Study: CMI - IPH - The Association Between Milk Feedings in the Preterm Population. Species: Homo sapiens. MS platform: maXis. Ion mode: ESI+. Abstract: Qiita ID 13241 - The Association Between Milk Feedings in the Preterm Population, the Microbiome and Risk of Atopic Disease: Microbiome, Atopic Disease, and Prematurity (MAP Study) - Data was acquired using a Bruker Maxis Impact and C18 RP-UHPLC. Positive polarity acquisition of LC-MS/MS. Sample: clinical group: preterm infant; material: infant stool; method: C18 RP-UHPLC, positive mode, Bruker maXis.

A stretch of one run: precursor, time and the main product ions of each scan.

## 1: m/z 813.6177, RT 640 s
mz=227.204 int=2; mz=228.207 int=1; mz=255.235 int=1; mz=256.238 int=1; mz=283.267 int=2; mz=284.271 int=1; mz=813.617 int=100

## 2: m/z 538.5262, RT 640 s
mz=236.240 int=5; mz=252.272 int=12; mz=264.272 int=100; mz=265.275 int=23; mz=282.282 int=15; mz=283.286 int=3

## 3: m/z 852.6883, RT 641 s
mz=199.172 int=7; mz=227.204 int=100; mz=228.206 int=16; mz=255.235 int=51; mz=256.238 int=7; mz=283.267 int=100; mz=284.270 int=19; mz=311.298 int=7; mz=852.687 int=17

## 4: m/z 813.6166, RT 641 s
mz=227.204 int=2; mz=228.207 int=1; mz=255.236 int=1; mz=256.238 int=1; mz=283.267 int=2; mz=284.271 int=2; mz=813.617 int=100

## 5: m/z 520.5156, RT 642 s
mz=236.241 int=8; mz=252.272 int=12; mz=264.272 int=100; mz=265.275 int=24; mz=282.283 int=15

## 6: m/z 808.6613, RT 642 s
mz=227.204 int=96; mz=228.207 int=16; mz=255.235 int=65; mz=256.239 int=11; mz=283.267 int=100; mz=284.271 int=21; mz=808.662 int=14

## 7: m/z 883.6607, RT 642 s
mz=227.203 int=5; mz=228.207 int=3; mz=229.210 int=1; mz=255.235 int=1; mz=283.269 int=1; mz=309.283 int=4; mz=310.287 int=3; mz=311.287 int=1; mz=880.716 int=1; mz=883.660 int=100

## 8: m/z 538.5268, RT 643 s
mz=236.241 int=8; mz=252.272 int=11; mz=264.272 int=100; mz=265.275 int=22; mz=282.283 int=14; mz=283.286 int=3

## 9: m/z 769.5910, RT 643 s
mz=227.203 int=1; mz=228.207 int=1; mz=255.237 int=1; mz=256.239 int=1; mz=283.266 int=1; mz=284.270 int=1; mz=769.590 int=100

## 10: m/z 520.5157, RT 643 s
mz=236.240 int=8; mz=252.272 int=11; mz=264.272 int=100; mz=265.275 int=23; mz=282.282 int=15; mz=283.286 int=4

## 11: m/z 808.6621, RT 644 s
mz=199.172 int=8; mz=227.204 int=93; mz=228.207 int=15; mz=255.235 int=47; mz=256.239 int=9; mz=283.267 int=100; mz=284.271 int=18; mz=311.298 int=7; mz=808.662 int=13

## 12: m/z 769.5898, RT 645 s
mz=227.203 int=1; mz=255.235 int=1; mz=256.238 int=1; mz=283.266 int=1; mz=284.270 int=1; mz=769.590 int=100

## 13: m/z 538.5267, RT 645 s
mz=236.241 int=8; mz=252.272 int=11; mz=264.272 int=100; mz=265.275 int=23; mz=282.282 int=14; mz=283.286 int=3

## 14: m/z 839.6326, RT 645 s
mz=227.204 int=4; mz=228.207 int=2; mz=283.267 int=1; mz=309.284 int=3; mz=310.286 int=2; mz=839.633 int=100

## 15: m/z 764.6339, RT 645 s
mz=227.204 int=98; mz=228.207 int=16; mz=255.235 int=63; mz=256.239 int=11; mz=283.267 int=100; mz=284.271 int=21; mz=764.633 int=9

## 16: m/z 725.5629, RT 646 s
mz=722.571 int=1; mz=722.607 int=1; mz=725.563 int=100

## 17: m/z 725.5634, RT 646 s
mz=725.563 int=100

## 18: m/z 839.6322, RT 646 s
mz=227.203 int=4; mz=228.208 int=2; mz=229.207 int=1; mz=283.267 int=1; mz=309.282 int=3; mz=310.287 int=3; mz=311.288 int=1; mz=839.632 int=100

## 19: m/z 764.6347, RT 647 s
mz=199.172 int=6; mz=227.203 int=100; mz=228.207 int=16; mz=255.235 int=45; mz=256.239 int=9; mz=283.267 int=99; mz=284.270 int=20; mz=311.298 int=6; mz=764.634 int=8

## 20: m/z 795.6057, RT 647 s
mz=227.203 int=2; mz=228.206 int=1; mz=309.282 int=1; mz=310.287 int=1; mz=795.605 int=100

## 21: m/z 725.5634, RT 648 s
mz=725.563 int=100

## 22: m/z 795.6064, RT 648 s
mz=227.203 int=2; mz=228.207 int=1; mz=309.283 int=1; mz=310.285 int=1; mz=795.607 int=100

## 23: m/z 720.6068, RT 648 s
mz=227.203 int=94; mz=228.207 int=16; mz=255.235 int=65; mz=256.238 int=13; mz=283.267 int=100; mz=284.270 int=19; mz=720.608 int=6

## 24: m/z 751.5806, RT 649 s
mz=227.203 int=1; mz=228.208 int=1; mz=309.282 int=1; mz=310.287 int=1; mz=751.580 int=100

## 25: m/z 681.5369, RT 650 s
mz=123.043 int=1; mz=678.543 int=3; mz=679.549 int=1; mz=681.537 int=100

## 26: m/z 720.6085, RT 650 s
mz=199.172 int=5; mz=227.204 int=100; mz=228.207 int=15; mz=255.235 int=54; mz=256.238 int=9; mz=283.267 int=100; mz=284.271 int=24; mz=311.298 int=4; mz=720.609 int=5

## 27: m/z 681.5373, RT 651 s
mz=678.543 int=1; mz=681.537 int=100

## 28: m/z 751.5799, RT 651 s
mz=227.204 int=1; mz=310.286 int=1; mz=751.579 int=100

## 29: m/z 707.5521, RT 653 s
mz=123.044 int=1; mz=227.204 int=1; mz=309.282 int=1; mz=704.561 int=1; mz=707.553 int=100

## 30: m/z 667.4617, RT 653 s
mz=409.274 int=3; mz=447.299 int=3; mz=467.314 int=3; mz=664.557 int=100; mz=665.557 int=65; mz=667.461 int=87

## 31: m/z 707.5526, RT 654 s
mz=707.553 int=100

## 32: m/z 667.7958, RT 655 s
mz=123.044 int=3; mz=181.085 int=2; mz=380.250 int=4; mz=389.256 int=3; mz=409.269 int=3; mz=438.293 int=3; mz=447.300 int=3; mz=496.338 int=3; mz=496.842 int=2; mz=505.340 int=5; mz=563.383 int=3; mz=621.425 int=3; mz=664.557 int=72; mz=665.551 int=73; mz=667.796 int=100

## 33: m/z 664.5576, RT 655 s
mz=117.092 int=4; mz=123.044 int=8; mz=181.087 int=3; mz=195.103 int=3; mz=197.083 int=4; mz=255.122 int=4; mz=310.287 int=3; mz=313.202 int=3; mz=380.246 int=3; mz=389.256 int=3; mz=409.270 int=4; mz=438.295 int=5; mz=447.300 int=5; mz=467.315 int=3; mz=505.337 int=4; mz=563.385 int=4; mz=621.427 int=5; mz=664.554 int=100

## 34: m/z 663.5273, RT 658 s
mz=123.043 int=1; mz=209.082 int=1; mz=309.283 int=2; mz=310.286 int=1; mz=351.229 int=1; mz=380.250 int=1; mz=389.258 int=1; mz=409.271 int=1; mz=438.294 int=1; mz=447.296 int=1; mz=467.313 int=1; mz=496.335 int=1; mz=505.342 int=1; mz=525.357 int=1; mz=621.423 int=1; mz=660.532 int=3; mz=661.537 int=1; mz=663.526 int=100

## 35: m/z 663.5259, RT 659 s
mz=123.045 int=1; mz=137.058 int=1; mz=197.080 int=1; mz=309.282 int=1; mz=389.255 int=1; mz=409.272 int=1; mz=438.295 int=1; mz=467.319 int=1; mz=660.537 int=3; mz=661.539 int=1; mz=663.526 int=100

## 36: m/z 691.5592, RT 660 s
mz=123.043 int=1; mz=137.060 int=1; mz=181.087 int=1; mz=193.086 int=1; mz=195.101 int=1; mz=197.079 int=1; mz=251.127 int=1; mz=255.125 int=1; mz=267.125 int=1; mz=308.269 int=1; mz=329.161 int=2; mz=341.162 int=1; mz=687.813 int=2; mz=688.148 int=1; mz=688.505 int=1; mz=689.357 int=1; mz=689.538 int=2; mz=691.558 int=100

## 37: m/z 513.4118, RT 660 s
mz=121.063 int=15; mz=123.044 int=74; mz=137.058 int=27; mz=179.070 int=22; mz=181.087 int=32; mz=183.065 int=19; mz=193.085 int=33; mz=195.102 int=22; mz=197.081 int=22; mz=209.083 int=46; mz=223.097 int=25; mz=237.112 int=29; mz=255.124 int=25; mz=256.267 int=15; mz=267.124 int=24; mz=295.154 int=14; mz=373.254 int=16; mz=513.412 int=100

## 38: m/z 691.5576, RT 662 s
mz=123.044 int=4; mz=137.060 int=2; mz=181.087 int=2; mz=197.081 int=2; mz=209.082 int=2; mz=223.097 int=1; mz=237.113 int=1; mz=255.123 int=2; mz=267.124 int=1; mz=329.161 int=3; mz=369.193 int=1; mz=385.188 int=2; mz=387.202 int=1; mz=687.811 int=4; mz=688.145 int=4; mz=688.479 int=2; mz=689.540 int=6; mz=691.558 int=100

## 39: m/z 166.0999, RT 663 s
mz=83.062 int=12; mz=105.069 int=6; mz=107.062 int=8; mz=120.082 int=4; mz=124.088 int=100; mz=125.092 int=13; mz=147.091 int=4; mz=148.084 int=5

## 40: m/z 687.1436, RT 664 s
mz=123.044 int=7; mz=137.060 int=4; mz=195.102 int=4; mz=197.079 int=4; mz=307.268 int=6; mz=329.160 int=4; mz=409.274 int=3; mz=438.292 int=3; mz=447.300 int=4; mz=467.316 int=3; mz=496.336 int=5; mz=679.471 int=3; mz=685.445 int=100; mz=685.548 int=18; mz=687.145 int=92

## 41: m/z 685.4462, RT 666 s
mz=117.093 int=2; mz=123.043 int=2; mz=137.059 int=2; mz=181.084 int=1; mz=197.080 int=1; mz=209.082 int=2; mz=255.125 int=2; mz=307.268 int=3; mz=380.250 int=2; mz=389.257 int=2; mz=438.295 int=2; mz=447.301 int=2; mz=467.316 int=1; mz=621.427 int=2; mz=679.475 int=2; mz=683.537 int=2; mz=683.605 int=2; mz=685.445 int=100

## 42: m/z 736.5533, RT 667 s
mz=74.098 int=100; mz=75.103 int=9; mz=123.043 int=9; mz=179.108 int=4; mz=181.086 int=5; mz=183.064 int=4; mz=195.101 int=4; mz=197.082 int=6; mz=209.082 int=6; mz=211.097 int=5; mz=223.095 int=5; mz=255.123 int=5; mz=271.120 int=5; mz=341.160 int=4; mz=387.201 int=6; mz=551.332 int=6; mz=733.566 int=9; mz=734.578 int=4

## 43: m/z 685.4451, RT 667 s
mz=123.043 int=2; mz=137.059 int=2; mz=181.085 int=1; mz=197.079 int=1; mz=209.082 int=1; mz=307.268 int=2; mz=380.251 int=1; mz=389.256 int=1; mz=438.293 int=1; mz=447.299 int=2; mz=467.316 int=1; mz=496.338 int=1; mz=505.340 int=1; mz=525.359 int=1; mz=563.383 int=1; mz=621.425 int=1; mz=679.474 int=1; mz=685.445 int=100

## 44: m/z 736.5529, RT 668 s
mz=74.098 int=100; mz=75.102 int=6; mz=123.043 int=18; mz=137.058 int=9; mz=165.055 int=5; mz=179.072 int=9; mz=181.083 int=7; mz=193.084 int=6; mz=197.081 int=12; mz=209.081 int=7; mz=211.099 int=6; mz=223.097 int=7; mz=255.125 int=11; mz=295.151 int=6; mz=323.150 int=8; mz=329.162 int=7; mz=551.332 int=5; mz=733.578 int=5

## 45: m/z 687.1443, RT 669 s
mz=123.043 int=3; mz=181.087 int=3; mz=389.256 int=4; mz=409.269 int=3; mz=447.300 int=3; mz=467.317 int=3; mz=505.343 int=3; mz=563.383 int=3; mz=679.471 int=3; mz=685.445 int=87; mz=685.546 int=10; mz=687.144 int=100

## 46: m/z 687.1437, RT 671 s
mz=117.093 int=2; mz=123.043 int=2; mz=175.134 int=2; mz=181.086 int=2; mz=195.100 int=2; mz=255.124 int=3; mz=329.160 int=2; mz=380.251 int=3; mz=389.258 int=2; mz=438.293 int=3; mz=447.298 int=3; mz=496.337 int=3; mz=505.342 int=2; mz=621.422 int=2; mz=679.474 int=3; mz=685.444 int=40; mz=685.547 int=11; mz=687.144 int=100

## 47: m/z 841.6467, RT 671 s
mz=137.059 int=1; mz=173.155 int=1; mz=227.203 int=1; mz=228.207 int=1; mz=255.234 int=1; mz=256.239 int=1; mz=283.268 int=1; mz=284.271 int=1; mz=311.297 int=1; mz=312.302 int=1; mz=841.649 int=100

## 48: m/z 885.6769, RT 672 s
mz=123.044 int=1; mz=181.086 int=1; mz=197.081 int=1; mz=209.082 int=1; mz=227.204 int=3; mz=228.206 int=1; mz=237.109 int=1; mz=255.237 int=2; mz=256.237 int=1; mz=297.132 int=1; mz=311.298 int=2; mz=312.300 int=1; mz=313.305 int=1; mz=329.158 int=1; mz=415.198 int=1; mz=882.618 int=1; mz=883.636 int=1; mz=885.676 int=100

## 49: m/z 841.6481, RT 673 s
mz=227.204 int=1; mz=228.206 int=1; mz=255.235 int=1; mz=256.239 int=1; mz=283.267 int=1; mz=284.270 int=1; mz=311.296 int=1; mz=312.302 int=1; mz=841.649 int=100

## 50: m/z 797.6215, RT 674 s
mz=123.043 int=1; mz=227.204 int=1; mz=255.237 int=1; mz=283.266 int=1; mz=794.630 int=1; mz=797.622 int=100

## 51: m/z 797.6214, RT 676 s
mz=227.204 int=1; mz=255.235 int=1; mz=256.240 int=1; mz=283.268 int=1; mz=284.270 int=1; mz=312.303 int=1; mz=797.622 int=100

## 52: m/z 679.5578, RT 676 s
mz=123.044 int=2; mz=137.060 int=3; mz=181.086 int=2; mz=195.100 int=1; mz=197.080 int=2; mz=209.080 int=2; mz=211.096 int=1; mz=237.113 int=1; mz=251.128 int=1; mz=267.126 int=1; mz=323.150 int=2; mz=329.159 int=2; mz=341.159 int=1; mz=467.320 int=1; mz=525.357 int=1; mz=551.335 int=1; mz=677.575 int=1; mz=679.557 int=100

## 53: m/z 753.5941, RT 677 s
mz=123.044 int=2; mz=137.059 int=1; mz=181.087 int=2; mz=195.102 int=1; mz=197.081 int=1; mz=209.081 int=1; mz=211.097 int=1; mz=237.110 int=1; mz=251.129 int=1; mz=253.109 int=1; mz=283.267 int=1; mz=285.134 int=1; mz=329.157 int=1; mz=749.600 int=1; mz=750.605 int=5; mz=751.530 int=1; mz=751.602 int=2; mz=753.594 int=100

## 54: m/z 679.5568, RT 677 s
mz=123.043 int=4; mz=137.059 int=2; mz=179.069 int=1; mz=181.086 int=3; mz=197.081 int=3; mz=209.081 int=2; mz=223.097 int=2; mz=235.131 int=2; mz=255.123 int=2; mz=267.123 int=2; mz=271.120 int=2; mz=341.166 int=2; mz=447.305 int=2; mz=467.312 int=1; mz=551.335 int=1; mz=677.350 int=2; mz=677.562 int=2; mz=679.556 int=100

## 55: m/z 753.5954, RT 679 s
mz=123.044 int=1; mz=209.080 int=1; mz=749.604 int=1; mz=750.604 int=3; mz=751.608 int=1; mz=753.595 int=100

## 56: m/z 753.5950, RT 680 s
mz=750.605 int=1; mz=753.595 int=100

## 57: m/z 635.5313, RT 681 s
mz=123.043 int=1; mz=137.059 int=1; mz=181.086 int=1; mz=193.087 int=1; mz=197.083 int=1; mz=209.081 int=1; mz=211.096 int=1; mz=235.135 int=1; mz=237.111 int=1; mz=255.121 int=1; mz=271.122 int=1; mz=283.117 int=1; mz=323.260 int=3; mz=329.162 int=1; mz=633.443 int=1; mz=633.551 int=10; mz=635.531 int=100

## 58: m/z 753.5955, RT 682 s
mz=750.601 int=1; mz=753.595 int=100

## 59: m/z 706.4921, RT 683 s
mz=123.042 int=3; mz=181.087 int=2; mz=195.103 int=2; mz=227.205 int=4; mz=255.234 int=4; mz=283.266 int=6; mz=311.298 int=4; mz=389.255 int=3; mz=409.271 int=2; mz=438.294 int=3; mz=447.301 int=3; mz=467.313 int=2; mz=496.336 int=3; mz=505.339 int=2; mz=563.383 int=2; mz=621.426 int=2; mz=679.469 int=3; mz=706.491 int=100

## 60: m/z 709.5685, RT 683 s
mz=706.157 int=43; mz=706.492 int=70; mz=706.576 int=7; mz=706.826 int=46; mz=707.160 int=20; mz=707.493 int=10; mz=707.581 int=3; mz=707.826 int=3; mz=709.568 int=100

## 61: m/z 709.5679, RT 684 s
mz=706.157 int=35; mz=706.492 int=56; mz=706.578 int=7; mz=706.826 int=33; mz=707.160 int=17; mz=707.493 int=6; mz=707.578 int=2; mz=707.830 int=2; mz=709.568 int=100

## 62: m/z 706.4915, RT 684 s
mz=123.044 int=4; mz=195.103 int=2; mz=227.204 int=5; mz=255.234 int=5; mz=283.265 int=8; mz=311.298 int=5; mz=380.251 int=2; mz=389.252 int=3; mz=409.271 int=3; mz=438.293 int=2; mz=447.297 int=3; mz=467.316 int=3; mz=525.359 int=2; mz=554.378 int=2; mz=563.388 int=2; mz=621.422 int=2; mz=679.474 int=3; mz=706.492 int=100

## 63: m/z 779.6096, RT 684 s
mz=123.043 int=2; mz=137.059 int=1; mz=181.086 int=1; mz=209.081 int=1; mz=211.097 int=1; mz=221.116 int=1; mz=237.113 int=1; mz=255.238 int=1; mz=256.234 int=1; mz=267.121 int=1; mz=283.119 int=1; mz=295.155 int=1; mz=309.282 int=1; mz=310.289 int=1; mz=779.610 int=100

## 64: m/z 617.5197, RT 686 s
mz=123.043 int=10; mz=137.058 int=5; mz=181.085 int=8; mz=193.087 int=3; mz=195.101 int=4; mz=197.081 int=4; mz=209.082 int=5; mz=223.093 int=4; mz=236.239 int=8; mz=237.114 int=4; mz=253.108 int=3; mz=255.122 int=5; mz=264.272 int=4; mz=329.159 int=5; mz=540.016 int=7; mz=558.026 int=3; mz=615.501 int=5; mz=617.520 int=100

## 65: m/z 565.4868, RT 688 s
mz=123.043 int=3; mz=137.060 int=1; mz=181.087 int=2; mz=193.087 int=2; mz=195.103 int=1; mz=197.080 int=2; mz=209.081 int=2; mz=211.094 int=1; mz=236.239 int=4; mz=237.243 int=1; mz=252.269 int=1; mz=254.248 int=1; mz=255.123 int=1; mz=264.272 int=13; mz=265.274 int=2; mz=282.283 int=1; mz=563.379 int=1; mz=565.487 int=100

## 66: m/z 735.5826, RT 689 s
mz=74.097 int=1; mz=123.043 int=3; mz=137.059 int=1; mz=179.069 int=1; mz=181.085 int=2; mz=183.065 int=1; mz=193.087 int=1; mz=195.102 int=2; mz=197.080 int=2; mz=209.079 int=1; mz=251.132 int=1; mz=253.107 int=1; mz=255.122 int=2; mz=285.133 int=1; mz=309.280 int=2; mz=310.287 int=1; mz=329.161 int=1; mz=735.583 int=100

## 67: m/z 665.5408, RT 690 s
mz=123.044 int=3; mz=137.058 int=1; mz=181.086 int=1; mz=193.084 int=1; mz=195.102 int=1; mz=197.081 int=2; mz=209.082 int=1; mz=211.096 int=1; mz=223.097 int=1; mz=237.113 int=1; mz=255.126 int=1; mz=283.267 int=3; mz=323.148 int=1; mz=329.163 int=1; mz=662.550 int=10; mz=663.438 int=2; mz=663.551 int=2; mz=665.541 int=100

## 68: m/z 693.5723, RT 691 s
mz=123.044 int=2; mz=137.059 int=2; mz=177.094 int=1; mz=181.085 int=1; mz=193.084 int=1; mz=195.100 int=1; mz=197.080 int=2; mz=209.082 int=1; mz=211.095 int=1; mz=237.114 int=2; mz=255.125 int=1; mz=269.141 int=1; mz=283.120 int=1; mz=309.283 int=1; mz=329.162 int=2; mz=385.188 int=1; mz=691.557 int=24; mz=693.572 int=100

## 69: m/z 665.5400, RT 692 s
mz=123.042 int=2; mz=137.058 int=2; mz=181.085 int=2; mz=195.103 int=1; mz=197.080 int=1; mz=211.095 int=2; mz=255.123 int=1; mz=271.121 int=1; mz=283.265 int=1; mz=295.157 int=1; mz=311.149 int=1; mz=329.159 int=1; mz=357.155 int=1; mz=661.544 int=2; mz=662.548 int=16; mz=663.437 int=3; mz=663.553 int=6; mz=665.540 int=100

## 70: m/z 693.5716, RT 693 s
mz=123.043 int=5; mz=197.081 int=2; mz=209.080 int=2; mz=255.125 int=3; mz=329.158 int=2; mz=691.556 int=60; mz=693.572 int=100

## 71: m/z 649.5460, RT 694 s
mz=123.043 int=2; mz=137.059 int=1; mz=181.085 int=2; mz=195.100 int=1; mz=197.079 int=2; mz=211.095 int=1; mz=223.097 int=1; mz=237.114 int=1; mz=251.131 int=1; mz=255.124 int=1; mz=295.152 int=1; mz=307.156 int=1; mz=310.284 int=1; mz=329.160 int=1; mz=647.329 int=1; mz=647.439 int=1; mz=647.564 int=12; mz=649.545 int=100

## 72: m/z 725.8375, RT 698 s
mz=123.042 int=6; mz=137.058 int=5; mz=181.086 int=3; mz=195.101 int=2; mz=237.111 int=4; mz=255.122 int=3; mz=371.245 int=2; mz=385.189 int=3; mz=409.273 int=4; mz=438.296 int=2; mz=447.297 int=2; mz=496.336 int=2; mz=505.337 int=4; mz=525.357 int=2; mz=621.424 int=4; mz=679.469 int=2; mz=723.612 int=2; mz=725.836 int=100

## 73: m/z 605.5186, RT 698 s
mz=74.097 int=2; mz=123.042 int=5; mz=137.060 int=3; mz=179.070 int=2; mz=181.084 int=3; mz=195.100 int=1; mz=197.081 int=5; mz=209.080 int=3; mz=211.097 int=1; mz=255.122 int=3; mz=267.125 int=1; mz=327.231 int=22; mz=328.234 int=1; mz=329.160 int=3; mz=603.300 int=1; mz=603.415 int=2; mz=603.501 int=10; mz=605.517 int=100

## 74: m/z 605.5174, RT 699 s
mz=74.099 int=1; mz=121.064 int=1; mz=123.043 int=4; mz=137.058 int=2; mz=179.068 int=1; mz=181.087 int=1; mz=195.104 int=2; mz=197.080 int=2; mz=211.093 int=1; mz=237.110 int=1; mz=251.128 int=1; mz=285.136 int=1; mz=323.146 int=1; mz=327.231 int=20; mz=329.161 int=2; mz=603.414 int=3; mz=603.503 int=5; mz=605.517 int=100
